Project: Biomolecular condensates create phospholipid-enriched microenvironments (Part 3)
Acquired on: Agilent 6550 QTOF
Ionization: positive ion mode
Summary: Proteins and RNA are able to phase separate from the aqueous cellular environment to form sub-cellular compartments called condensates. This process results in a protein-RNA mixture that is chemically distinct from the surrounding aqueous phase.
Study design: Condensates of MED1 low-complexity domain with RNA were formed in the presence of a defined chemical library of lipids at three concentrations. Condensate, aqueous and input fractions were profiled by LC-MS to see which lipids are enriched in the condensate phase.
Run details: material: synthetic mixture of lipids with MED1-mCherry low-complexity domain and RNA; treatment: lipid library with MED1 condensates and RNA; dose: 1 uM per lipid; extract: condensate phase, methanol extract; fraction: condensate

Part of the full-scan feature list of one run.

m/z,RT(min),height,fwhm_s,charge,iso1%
199.096,1.63,1.0e4,5,-,-
318.192,1.63,1.0e4,5,-,-
374.293,1.63,1.0e4,5,-,-
305.268,1.63,9.9e3,5,-,-
161.095,1.63,9.8e3,5,-,-
281.175,1.63,9.7e3,6,-,-
213.113,1.63,9.7e3,5,-,-
157.085,1.63,9.6e3,5,-,-
358.296,1.63,9.6e3,4,-,-
222.119,1.63,9.5e3,6,-,-
149.131,1.63,9.4e3,5,-,-
165.126,1.63,9.0e3,5,-,-
383.308,1.63,8.4e3,5,-,-
200.164,1.64,3.9e4,5,-,-
316.283,1.64,2.5e4,5,-,-
773.588,1.64,2.5e4,9,-,-
307.200,1.64,2.3e4,9,-,-
263.232,1.64,2.2e4,4,-,-
313.162,1.64,2.2e4,5,-,-
183.100,1.64,2.0e4,8,-,-
273.171,1.64,1.9e4,7,-,-
276.190,1.64,1.9e4,6,-,-
256.191,1.64,1.8e4,4,-,-
197.153,1.64,1.7e4,8,-,-
486.415,1.64,1.7e4,4,-,-
314.270,1.64,1.6e4,8,-,-
325.273,1.64,1.6e4,7,-,-
297.277,1.64,1.5e4,7,-,-
236.164,1.64,1.5e4,8,-,-
197.117,1.64,1.4e4,7,-,-
280.188,1.64,1.4e4,8,-,-
269.174,1.64,1.3e4,6,-,-
302.195,1.64,1.3e4,7,-,-
298.201,1.64,1.2e4,7,-,-
215.127,1.64,1.2e4,6,-,-
283.189,1.64,1.2e4,6,-,-
183.137,1.64,1.2e4,6,-,-
139.074,1.64,1.1e4,8,-,-
341.303,1.64,1.1e4,5,-,-
261.165,1.64,1.1e4,4,-,-
270.208,1.64,1.1e4,7,-,-
207.136,1.64,1.1e4,6,-,-
281.209,1.64,1.1e4,6,-,-
193.122,1.64,1.1e4,7,-,-
195.101,1.64,1.1e4,5,-,-
223.132,1.64,1.1e4,8,-,-
346.261,1.64,1.0e4,5,-,-
267.228,1.64,1.0e4,6,-,-
344.279,1.64,9.9e3,5,-,-
356.319,1.64,9.5e3,6,-,-
262.174,1.64,9.5e3,7,-,-
302.233,1.64,8.8e3,7,-,-
381.986,1.66,4.7e4,12,-,-
580.441,1.66,4.6e4,4,-,-
285.202,1.66,4.4e4,4,-,-
258.206,1.66,3.2e4,9,-,-
317.056,1.66,2.7e4,11,-,-
383.983,1.66,1.8e4,8,-,-
286.203,1.66,1.7e4,4,-,-
346.009,1.66,1.6e4,8,-,-
238.179,1.66,1.3e4,5,-,-
341.195,1.66,1.1e4,7,-,-
185.116,1.66,1.1e4,7,-,-
267.123,1.66,1.1e4,8,-,-
402.320,1.68,3.5e4,5,-,-
242.175,1.68,3.2e4,16,-,-
774.587,1.68,2.1e4,7,-,-
423.356,1.68,1.7e4,5,-,-
172.096,1.69,3.5e4,6,-,-
740.551,1.69,2.9e4,9,-,-
764.544,1.71,4.0e4,5,-,-
766.557,1.71,3.5e4,10,-,-
563.503,1.71,3.2e4,9,-,-
775.551,1.71,2.7e4,9,-,-
589.519,1.71,2.5e4,6,-,-
738.528,1.71,2.4e4,6,-,-
721.506,1.71,2.3e4,22,-,-
943.421,1.73,2.8e4,7,-,-
329.243,1.73,2.6e4,4,-,-
675.423,1.73,2.6e4,7,-,-
224.165,1.73,2.3e4,23,-,-
281.247,1.74,3.7e4,30,-,-
410.267,1.74,3.1e4,5,-,-
359.315,1.74,2.2e4,12,-,-
253.215,1.74,1.9e4,47,-,-
669.334,1.74,1.6e4,7,-,-
641.303,1.74,1.5e4,5,-,-
672.526,1.76,2.8e4,4,-,-
251.188,1.79,3.4e4,17,-,-
344.265,1.79,1.7e4,8,-,-
177.087,1.81,2.6e4,30,-,-
716.551,1.82,2.3e4,4,-,-
788.609,1.84,4.5e4,7,1,55
573.180,1.84,3.1e4,6,-,-
590.206,1.84,3.1e4,6,-,-
159.076,1.86,3.0e4,37,-,-
299.258,1.88,3.0e4,53,-,-
314.096,1.88,1.6e4,34,-,-
556.442,1.88,1.5e4,23,-,-
187.071,1.89,4.2e4,27,-,-
